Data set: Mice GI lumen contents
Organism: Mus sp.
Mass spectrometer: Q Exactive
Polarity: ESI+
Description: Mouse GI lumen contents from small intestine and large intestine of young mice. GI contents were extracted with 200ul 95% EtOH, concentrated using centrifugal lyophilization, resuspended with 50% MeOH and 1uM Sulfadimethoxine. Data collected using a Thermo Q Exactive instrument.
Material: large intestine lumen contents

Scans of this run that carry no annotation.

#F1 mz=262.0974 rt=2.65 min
Product m/z norm. int.
57.070      3
73.074      3
80.948      3
90.977      15
103.953     4
130.874     3
172.016     4
173.899     4
207.080     3
262.097     100

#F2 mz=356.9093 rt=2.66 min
Product m/z norm. int.
65.934      4
72.032      6
90.977      100
101.023     5
116.140     6
118.123     6
220.934     70
221.938     7
288.921     23

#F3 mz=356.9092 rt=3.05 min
Product m/z norm. int.
65.068      5
73.946      4
74.088      4
90.977      100
109.101     5
148.871     5
200.932     6
220.934     78
236.040     6
288.922     33
298.945     6
310.181     6

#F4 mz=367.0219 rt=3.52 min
Product m/z norm. int.
83.117      6
90.976      13
91.892      14
111.909     6
125.936     11
166.058     7
176.143     32
193.123     7
203.064     49
244.157     21
244.748     6
285.075     65
286.079     95
287.065     100
287.081     34
288.069     17
367.022     74

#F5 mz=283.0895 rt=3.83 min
Product m/z norm. int.
80.948      11
90.977      6
91.054      39
119.049     14
164.040     98
165.048     33
179.034     46
180.037     5
197.045     23
283.089     100

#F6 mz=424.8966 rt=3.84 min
Product m/z norm. int.
81.070      4
82.010      5
84.882      5
90.977      100
110.108     4
157.207     6
167.956     5
168.791     5
192.114     4
220.934     64
256.949     5
257.827     5
288.922     35
302.260     5
418.724     5

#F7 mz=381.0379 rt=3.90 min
Product m/z norm. int.
286.057     42
287.061     5
301.081     100
302.084     22

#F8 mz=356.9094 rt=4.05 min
Product m/z norm. int.
90.977      100
91.891      6
220.934     59
288.922     25

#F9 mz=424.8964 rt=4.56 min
Product m/z norm. int.
56.045      4
89.060      5
90.977      100
110.015     5
123.101     5
176.789     5
204.971     5
220.934     55
256.216     5
267.146     5
272.810     5
288.922     35
353.291     5

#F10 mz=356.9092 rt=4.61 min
Product m/z norm. int.
90.977      100
91.890      7
194.883     4
220.934     72
288.921     24

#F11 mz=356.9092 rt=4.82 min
Product m/z norm. int.
90.977      100
91.891      6
133.086     5
220.934     64
288.922     31
346.753     4

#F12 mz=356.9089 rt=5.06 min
Product m/z norm. int.
90.977      100
91.892      8
220.934     62
288.922     25
328.893     4

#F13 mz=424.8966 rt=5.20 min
Product m/z norm. int.
80.948      5
90.977      100
91.891      11
220.934     49
277.725     5
288.922     33
291.965     5
318.145     6

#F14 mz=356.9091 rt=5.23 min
Product m/z norm. int.
60.956      4
77.962      4
80.948      4
90.977      100
158.992     4
215.763     5
220.934     68
235.170     4
257.968     4
288.921     23

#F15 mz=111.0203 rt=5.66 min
Product m/z norm. int.
70.065      5
77.999      49
78.999      6
87.004      100
88.004      62
89.002      31
90.948      4
96.009      5
97.010      13
98.007      4

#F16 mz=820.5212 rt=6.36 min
Product m/z norm. int.
71.073      7
86.096      50
91.054      5
91.890      14
109.101     4
125.000     5
146.982     15
162.956     23
184.073     100
185.076     5
337.273     5
476.286     5
555.348     4

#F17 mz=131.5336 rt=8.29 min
Product m/z norm. int.
78.999      13
79.997      5
88.004      100
89.002      41
97.009      16
98.007      7
115.964     27
117.960     11

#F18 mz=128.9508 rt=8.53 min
Product m/z norm. int.
77.999      55
86.006      7
87.004      100
111.968     5
113.964     65
